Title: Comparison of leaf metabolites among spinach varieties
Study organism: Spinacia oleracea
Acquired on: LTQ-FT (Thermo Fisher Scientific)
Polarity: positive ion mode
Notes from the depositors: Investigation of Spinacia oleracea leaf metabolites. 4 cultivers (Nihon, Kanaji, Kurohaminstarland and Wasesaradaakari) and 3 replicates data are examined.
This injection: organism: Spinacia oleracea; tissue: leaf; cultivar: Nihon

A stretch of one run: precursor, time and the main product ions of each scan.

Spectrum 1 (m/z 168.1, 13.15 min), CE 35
mz:
151.2
Intensity:
100

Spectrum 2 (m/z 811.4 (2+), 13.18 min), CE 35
mz:
308.2, 666.2, 667.0, 671.6, 680.2, 680.9, 723.0, 728.1, 736.4, 737.1, 788.5, 793.6, 994.3, 995.5, 1065.5, 1066.4, 1164.5, 1165.6, 1166.6, 1221.6, 1222.6, 1223.6
Intensity:
4, 15, 5, 3, 66, 15, 18, 7, 32, 100, 28, 13, 2, 6, 5, 9, 9, 22, 6, 6, 8, 3

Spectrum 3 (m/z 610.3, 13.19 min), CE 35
mz:
174.2, 195.1, 196.2, 224.1, 236.2, 237.2, 337.2, 365.2, 366.3, 368.2, 369.1, 397.2, 398.2, 414.3, 434.4, 435.4, 436.2, 437.1, 448.1, 449.2, 577.4, 578.3, 592.4, 593.3
Intensity:
3, 17, 6, 3, 6, 4, 5, 8, 11, 8, 8, 57, 91, 3, 3, 3, 7, 15, 65, 100, 7, 30, 5, 4

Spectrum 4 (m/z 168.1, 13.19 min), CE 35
mz:
151.2
Intensity:
100

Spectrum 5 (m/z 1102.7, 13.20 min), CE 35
mz:
339.3, 340.1, 372.2, 391.4, 485.5, 486.4, 487.3, 518.3, 537.0, 598.3, 608.4, 617.5, 619.7, 647.4, 648.4, 665.3, 666.3, 834.5, 860.4, 875.5, 891.1, 892.6, 970.5, 971.4, 988.6, 1044.4, 1074.6, 1084.5
Intensity:
4, 4, 4, 3, 27, 13, 5, 4, 6, 6, 9, 3, 3, 18, 29, 78, 100, 6, 3, 8, 4, 27, 6, 6, 3, 42, 3, 52

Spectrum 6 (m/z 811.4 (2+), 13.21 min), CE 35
mz:
308.3, 612.0, 666.3, 667.1, 680.2, 680.9, 681.6, 722.8, 723.5, 727.9, 736.8, 737.4, 788.4, 793.5, 794.4, 801.9, 994.5, 995.6, 1065.4, 1066.5, 1067.5, 1164.5, 1165.5, 1166.5, 1221.4, 1222.5
Intensity:
3, 3, 17, 5, 60, 11, 2, 11, 4, 6, 100, 33, 27, 6, 2, 5, 2, 3, 5, 6, 3, 9, 18, 7, 3, 6

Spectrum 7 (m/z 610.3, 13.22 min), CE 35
mz:
174.3, 195.2, 196.2, 224.2, 236.2, 237.3, 348.3, 365.2, 366.2, 368.2, 369.3, 397.3, 398.2, 434.1, 435.6, 436.4, 437.3, 448.2, 449.2, 577.3, 578.3, 592.2, 593.1
Intensity:
3, 18, 6, 2, 9, 5, 3, 6, 11, 9, 8, 55, 100, 2, 7, 11, 8, 59, 91, 6, 36, 4, 2

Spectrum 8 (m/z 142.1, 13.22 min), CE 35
mz:
60.3, 96.4, 97.4, 98.1, 100.8, 114.2, 118.9, 121.7, 124.2, 125.1, 126.8, 130.6
Intensity:
6, 3, 5, 20, 6, 9, 2, 100, 20, 11, 2, 31

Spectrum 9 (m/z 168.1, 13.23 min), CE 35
mz:
151.2
Intensity:
100

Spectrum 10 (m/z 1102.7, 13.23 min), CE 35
mz:
339.2, 357.2, 391.4, 456.9, 485.3, 486.3, 504.1, 514.4, 566.2, 607.1, 608.1, 633.6, 647.3, 648.2, 665.2, 666.3, 731.5, 745.2, 746.1, 875.6, 892.4, 893.4, 971.6, 988.5, 989.5, 1044.5, 1074.5, 1084.6
Intensity:
4, 3, 5, 3, 28, 27, 3, 6, 5, 6, 7, 3, 27, 25, 68, 100, 3, 5, 8, 4, 9, 4, 10, 6, 3, 36, 6, 41

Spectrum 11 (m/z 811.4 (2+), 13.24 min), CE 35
mz:
308.2, 666.2, 667.0, 680.2, 681.0, 722.5, 723.1, 727.9, 728.6, 736.8, 737.5, 788.5, 789.4, 793.6, 794.7, 994.4, 995.4, 1065.4, 1066.4, 1164.5, 1165.5, 1166.7, 1221.6, 1222.6, 1223.6, 1359.7
Intensity:
3, 17, 5, 63, 19, 5, 16, 5, 4, 100, 33, 26, 2, 11, 3, 3, 4, 5, 8, 10, 22, 6, 4, 9, 2, 2

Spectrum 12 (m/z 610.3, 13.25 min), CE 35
mz:
174.1, 192.2, 193.2, 195.1, 196.2, 236.3, 237.2, 337.3, 348.3, 349.2, 365.2, 366.2, 368.1, 369.2, 397.2, 398.2, 435.4, 436.2, 437.1, 448.2, 449.2, 577.4, 578.3, 581.2, 592.2, 593.3
Intensity:
4, 2, 2, 16, 7, 10, 4, 2, 2, 2, 12, 13, 10, 13, 61, 96, 4, 8, 11, 70, 100, 8, 39, 2, 5, 4

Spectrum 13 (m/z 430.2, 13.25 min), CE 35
mz:
173.2, 185.3, 208.2, 215.1, 232.3, 233.0, 238.2, 250.3, 251.0, 252.2, 258.6, 263.0, 268.1, 273.7, 279.7, 280.7, 283.1, 291.3, 294.9, 317.1, 365.9, 386.1, 394.1, 394.8, 411.2, 412.4, 420.8, 421.7
Intensity:
16, 14, 11, 83, 54, 53, 13, 62, 60, 31, 14, 9, 17, 11, 12, 63, 15, 8, 45, 7, 11, 8, 85, 59, 18, 88, 100, 23

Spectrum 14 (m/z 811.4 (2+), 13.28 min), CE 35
mz:
308.3, 666.2, 667.0, 680.2, 680.9, 722.7, 723.5, 727.9, 728.6, 736.7, 737.5, 780.5, 788.5, 793.2, 794.0, 994.3, 995.4, 1065.4, 1066.4, 1067.5, 1164.5, 1165.5, 1166.5, 1221.7, 1222.6, 1223.6
Intensity:
2, 14, 4, 60, 19, 13, 4, 8, 2, 100, 31, 3, 21, 6, 11, 3, 4, 4, 9, 3, 9, 19, 8, 3, 9, 3

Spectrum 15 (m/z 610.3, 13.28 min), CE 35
mz:
195.2, 196.2, 224.1, 225.3, 236.2, 237.3, 338.1, 365.2, 366.2, 367.4, 368.2, 369.3, 397.2, 398.2, 414.3, 435.2, 436.3, 437.2, 448.2, 449.2, 577.7, 578.3, 592.2, 593.4
Intensity:
12, 7, 2, 2, 7, 5, 2, 9, 15, 2, 8, 12, 49, 100, 3, 2, 6, 12, 55, 97, 10, 28, 4, 4

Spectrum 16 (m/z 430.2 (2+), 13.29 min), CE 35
mz:
166.1, 173.3, 176.2, 185.0, 193.2, 215.2, 232.9, 238.1, 250.2, 251.1, 252.1, 262.9, 280.3, 281.0, 282.5, 283.3, 295.1, 331.2, 363.6, 377.8, 394.1, 394.7, 407.0, 411.4, 412.3, 413.1, 420.8, 421.7
Intensity:
12, 25, 10, 11, 8, 60, 60, 9, 58, 30, 44, 13, 13, 9, 16, 18, 10, 9, 9, 11, 42, 37, 13, 21, 100, 12, 51, 33

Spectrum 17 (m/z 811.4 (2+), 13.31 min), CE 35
mz:
308.3, 666.3, 667.0, 680.2, 680.9, 681.5, 723.0, 727.8, 737.0, 738.1, 788.3, 789.1, 793.5, 801.9, 994.5, 995.6, 1065.6, 1066.5, 1067.4, 1164.5, 1165.5, 1166.5, 1221.7, 1222.6, 1223.6
Intensity:
2, 12, 3, 44, 13, 4, 15, 3, 100, 5, 15, 8, 9, 3, 2, 2, 3, 6, 3, 8, 14, 4, 4, 8, 3

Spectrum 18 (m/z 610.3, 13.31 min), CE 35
mz:
174.2, 175.3, 195.2, 196.2, 224.2, 236.2, 237.0, 336.5, 337.1, 349.3, 365.3, 366.2, 368.3, 369.2, 397.3, 398.3, 414.4, 434.5, 435.2, 436.1, 437.2, 448.2, 449.2, 561.4, 577.4, 578.2, 592.3, 593.3
Intensity:
2, 2, 14, 6, 3, 10, 4, 2, 2, 3, 8, 13, 3, 10, 52, 100, 2, 3, 2, 7, 11, 49, 100, 2, 6, 34, 4, 3

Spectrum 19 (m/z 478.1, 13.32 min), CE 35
mz:
145.3, 153.2, 177.2, 179.2, 195.2, 284.1, 315.3, 316.0, 338.9, 356.1, 356.9, 459.4, 460.1
Intensity:
2, 10, 25, 4, 100, 39, 10, 85, 6, 2, 11, 2, 7

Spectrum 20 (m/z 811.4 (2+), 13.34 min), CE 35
mz:
666.2, 667.1, 671.8, 680.2, 681.0, 722.8, 723.6, 727.7, 736.9, 737.9, 788.3, 788.9, 793.6, 802.1, 995.5, 1065.4, 1066.4, 1164.6, 1165.5, 1166.5, 1221.6, 1222.5, 1223.5
Intensity:
12, 2, 2, 43, 10, 11, 3, 3, 100, 4, 14, 5, 11, 3, 3, 2, 6, 5, 15, 5, 3, 7, 2

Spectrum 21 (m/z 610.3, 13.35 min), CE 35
mz:
174.2, 192.2, 195.1, 196.2, 224.2, 236.2, 237.3, 349.4, 365.3, 366.3, 368.2, 369.2, 397.2, 398.3, 435.2, 436.3, 437.3, 448.2, 449.3, 577.8, 578.4, 592.1, 593.3
Intensity:
3, 2, 15, 4, 2, 7, 3, 2, 7, 13, 9, 7, 52, 96, 5, 9, 9, 57, 100, 13, 26, 4, 3

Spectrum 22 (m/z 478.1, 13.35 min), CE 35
mz:
153.2, 177.1, 195.2, 284.1, 315.3, 316.0, 339.0, 356.8, 459.4, 460.1, 468.7
Intensity:
12, 33, 100, 33, 11, 96, 12, 14, 3, 8, 4

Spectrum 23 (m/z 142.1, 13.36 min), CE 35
mz:
60.3, 96.3, 97.6, 98.3, 100.4, 110.1, 114.1, 121.6, 124.2, 125.1, 130.4, 133.1
Intensity:
4, 3, 6, 21, 5, 2, 6, 100, 17, 13, 33, 7

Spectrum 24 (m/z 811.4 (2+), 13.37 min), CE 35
mz:
308.2, 666.2, 666.9, 680.2, 680.9, 722.8, 723.5, 728.0, 736.9, 737.9, 780.1, 788.3, 788.9, 793.5, 802.0, 995.5, 1065.5, 1066.4, 1067.4, 1164.5, 1165.6, 1166.5, 1221.4, 1222.5, 1223.4
Intensity:
2, 12, 3, 47, 12, 11, 3, 4, 100, 3, 2, 14, 5, 10, 3, 3, 4, 6, 2, 9, 13, 4, 3, 7, 2

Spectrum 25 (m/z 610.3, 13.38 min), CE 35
mz:
174.3, 193.3, 195.1, 196.2, 224.2, 236.2, 237.2, 334.0, 337.3, 365.2, 366.3, 368.3, 369.1, 397.3, 398.2, 414.4, 434.4, 435.3, 436.2, 437.2, 448.2, 449.2, 577.2, 578.3, 592.3, 593.4
Intensity:
2, 2, 17, 5, 2, 8, 4, 2, 2, 10, 10, 8, 7, 61, 93, 2, 2, 4, 10, 14, 63, 100, 4, 36, 3, 3

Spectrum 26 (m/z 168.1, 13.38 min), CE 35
mz:
151.2
Intensity:
100

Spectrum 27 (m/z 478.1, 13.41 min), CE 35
mz:
145.2, 151.2, 153.2, 177.2, 179.1, 195.1, 284.1, 310.1, 316.0, 325.1, 327.1, 337.0, 338.9, 349.2, 356.6, 357.2, 367.2, 379.6, 403.2, 415.6, 421.7, 431.9, 450.2, 460.2, 468.6
Intensity:
6, 4, 10, 33, 2, 81, 43, 2, 100, 3, 6, 2, 18, 3, 13, 10, 2, 2, 4, 5, 3, 6, 3, 24, 4

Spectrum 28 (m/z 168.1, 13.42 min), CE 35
mz:
151.2
Intensity:
100

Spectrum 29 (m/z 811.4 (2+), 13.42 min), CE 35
mz:
439.2, 456.2, 666.2, 667.0, 671.4, 680.3, 680.9, 722.9, 723.8, 727.8, 728.5, 736.4, 737.1, 788.3, 789.0, 793.6, 794.5, 801.9, 994.5, 995.5, 1065.4, 1066.4, 1164.6, 1165.5, 1166.6, 1221.5, 1222.5, 1223.5
Intensity:
3, 3, 13, 3, 3, 44, 13, 17, 3, 3, 4, 18, 100, 14, 6, 9, 2, 2, 3, 3, 4, 8, 8, 17, 5, 3, 6, 3

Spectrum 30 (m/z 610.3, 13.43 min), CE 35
mz:
174.1, 195.1, 196.2, 224.2, 225.2, 236.2, 237.2, 336.2, 337.2, 365.2, 366.2, 368.2, 369.2, 381.4, 397.2, 398.2, 434.3, 436.2, 437.2, 448.2, 449.2, 561.3, 577.4, 578.3, 592.4, 593.2
Intensity:
4, 17, 7, 2, 3, 8, 5, 2, 2, 8, 13, 7, 9, 3, 62, 100, 2, 9, 11, 75, 90, 3, 7, 32, 5, 2

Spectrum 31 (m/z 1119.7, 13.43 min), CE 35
mz:
823.3, 1026.4, 1046.1
Intensity:
100, 41, 27

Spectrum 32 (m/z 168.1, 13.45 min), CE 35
mz:
151.2
Intensity:
100

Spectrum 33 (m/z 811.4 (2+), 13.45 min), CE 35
mz:
666.2, 667.1, 672.0, 680.2, 681.0, 714.2, 722.9, 728.2, 736.8, 737.6, 788.6, 789.5, 793.3, 794.1, 994.4, 995.5, 1065.4, 1066.5, 1067.6, 1164.5, 1165.5, 1166.6, 1221.4, 1222.4, 1223.5
Intensity:
19, 2, 2, 46, 13, 2, 12, 7, 100, 30, 19, 2, 2, 8, 4, 4, 4, 6, 2, 7, 15, 2, 5, 7, 4

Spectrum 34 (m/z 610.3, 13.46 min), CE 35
mz:
174.1, 195.1, 196.2, 224.3, 236.3, 237.3, 337.1, 348.2, 365.3, 366.2, 368.1, 369.2, 397.2, 398.3, 414.3, 435.3, 436.2, 437.2, 448.2, 449.2, 561.2, 577.5, 578.3, 592.2, 593.2
Intensity:
3, 13, 6, 2, 6, 3, 3, 2, 6, 11, 5, 9, 52, 100, 3, 4, 8, 11, 56, 94, 2, 6, 33, 4, 3

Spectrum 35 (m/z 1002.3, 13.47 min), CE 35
mz:
542.2, 808.9, 812.3, 830.6, 838.5, 912.0
Intensity:
83, 25, 100, 68, 98, 85

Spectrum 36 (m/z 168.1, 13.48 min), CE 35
mz:
151.2
Intensity:
100

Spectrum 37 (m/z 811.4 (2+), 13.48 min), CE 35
mz:
308.2, 456.2, 666.2, 672.0, 680.2, 680.9, 681.5, 722.9, 728.1, 736.7, 737.4, 788.5, 793.6, 794.4, 802.1, 994.4, 995.5, 1065.5, 1066.6, 1067.6, 1164.4, 1165.5, 1166.5, 1221.6, 1222.6
Intensity:
2, 2, 16, 2, 61, 15, 2, 22, 5, 100, 38, 19, 12, 4, 3, 2, 4, 3, 11, 2, 6, 16, 8, 3, 9

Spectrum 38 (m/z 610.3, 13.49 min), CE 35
mz:
174.1, 195.2, 196.2, 236.1, 237.3, 337.3, 365.2, 366.3, 368.2, 369.2, 381.2, 397.2, 398.2, 414.3, 435.2, 436.3, 437.2, 448.2, 449.3, 577.4, 578.3, 592.4, 593.2
Intensity:
4, 15, 6, 6, 4, 3, 6, 16, 7, 11, 2, 60, 97, 2, 3, 12, 11, 65, 100, 6, 38, 4, 3

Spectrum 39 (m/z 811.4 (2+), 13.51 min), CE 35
mz:
308.1, 665.8, 666.5, 680.2, 681.0, 722.8, 723.6, 728.2, 736.8, 737.4, 788.3, 789.0, 793.6, 802.1, 995.4, 1065.4, 1066.4, 1164.5, 1165.5, 1166.6, 1221.7, 1222.5, 1223.6, 1359.8
Intensity:
2, 2, 12, 50, 15, 15, 5, 6, 100, 25, 15, 7, 10, 3, 5, 4, 8, 6, 16, 6, 2, 11, 4, 2

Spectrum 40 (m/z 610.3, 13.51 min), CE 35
mz:
174.3, 192.2, 195.2, 196.2, 224.2, 236.2, 237.3, 336.0, 337.2, 365.2, 366.2, 368.3, 369.3, 380.2, 381.2, 397.2, 398.3, 435.3, 436.2, 437.1, 448.2, 449.2, 577.2, 578.3, 592.2, 593.2
Intensity:
3, 3, 15, 6, 4, 9, 4, 3, 3, 10, 15, 10, 10, 2, 2, 76, 100, 3, 11, 11, 79, 99, 11, 38, 7, 5

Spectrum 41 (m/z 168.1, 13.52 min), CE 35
mz:
151.1
Intensity:
100

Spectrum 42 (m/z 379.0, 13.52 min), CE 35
mz:
310.0, 311.0
Intensity:
30, 100

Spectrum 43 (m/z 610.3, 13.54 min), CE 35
mz:
174.3, 192.2, 195.1, 196.3, 224.1, 236.2, 237.2, 337.2, 348.5, 349.4, 355.3, 365.2, 366.3, 368.2, 369.3, 380.2, 397.2, 398.2, 434.4, 435.4, 436.2, 437.2, 448.2, 449.2, 578.2, 592.2, 593.3
Intensity:
3, 3, 17, 6, 2, 8, 4, 4, 3, 3, 2, 10, 14, 9, 9, 2, 53, 100, 2, 4, 8, 12, 62, 100, 40, 4, 4

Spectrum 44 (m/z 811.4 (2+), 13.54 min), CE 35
mz:
666.2, 666.9, 671.5, 680.3, 681.5, 722.7, 723.5, 727.8, 736.3, 737.0, 737.9, 788.3, 789.0, 793.6, 794.5, 802.2, 995.5, 1065.4, 1066.5, 1164.5, 1165.4, 1166.4, 1221.6, 1222.5, 1223.6
Intensity:
12, 4, 3, 55, 2, 12, 6, 3, 13, 100, 6, 18, 8, 8, 3, 2, 3, 4, 6, 7, 15, 5, 2, 10, 3

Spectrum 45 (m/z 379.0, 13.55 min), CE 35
mz:
310.0, 311.0
Intensity:
34, 100

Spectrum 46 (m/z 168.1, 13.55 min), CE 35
mz:
151.2
Intensity:
100

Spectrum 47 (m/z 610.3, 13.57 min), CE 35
mz:
174.1, 192.3, 195.2, 196.1, 224.1, 236.2, 237.2, 336.4, 337.2, 349.2, 365.2, 366.2, 368.2, 369.3, 381.3, 397.2, 398.3, 434.2, 435.5, 436.3, 437.3, 448.2, 449.3, 577.2, 578.3, 592.3, 593.3
Intensity:
5, 3, 19, 5, 2, 7, 5, 3, 3, 2, 7, 16, 9, 10, 2, 74, 95, 4, 7, 15, 9, 87, 100, 11, 36, 6, 4

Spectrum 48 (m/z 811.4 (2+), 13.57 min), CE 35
mz:
666.2, 667.0, 671.6, 680.2, 681.0, 722.7, 723.5, 727.9, 728.6, 736.4, 737.0, 737.9, 788.3, 789.0, 793.7, 794.4, 801.9, 995.4, 1065.3, 1066.4, 1164.5, 1165.5, 1166.5, 1221.5, 1222.5, 1223.6
Intensity:
13, 4, 3, 52, 14, 9, 4, 4, 4, 9, 100, 6, 16, 5, 8, 3, 3, 3, 3, 6, 7, 15, 7, 2, 7, 3

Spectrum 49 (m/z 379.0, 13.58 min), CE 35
mz:
310.0, 311.0
Intensity:
31, 100

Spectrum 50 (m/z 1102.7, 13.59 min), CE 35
mz:
339.3, 372.3, 391.2, 485.3, 486.3, 505.4, 515.4, 535.1, 536.5, 599.3, 607.4, 608.4, 633.6, 638.2, 647.2, 648.2, 665.2, 666.2, 745.4, 834.4, 857.7, 860.4, 891.4, 892.5, 971.4, 1044.4, 1074.5, 1084.6
Intensity:
6, 3, 6, 21, 14, 4, 4, 3, 4, 6, 6, 9, 8, 5, 17, 25, 79, 100, 4, 4, 3, 6, 6, 14, 8, 34, 6, 55

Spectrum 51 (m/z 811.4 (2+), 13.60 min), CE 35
mz:
308.2, 666.2, 666.9, 679.8, 680.4, 681.4, 722.7, 723.6, 727.6, 728.6, 736.3, 737.1, 788.5, 793.7, 802.3, 994.4, 995.4, 1065.5, 1066.4, 1067.3, 1164.5, 1165.5, 1166.6, 1222.5, 1223.6
Intensity:
3, 11, 4, 10, 48, 4, 13, 5, 4, 2, 14, 100, 20, 11, 3, 2, 4, 6, 8, 2, 10, 18, 6, 5, 3
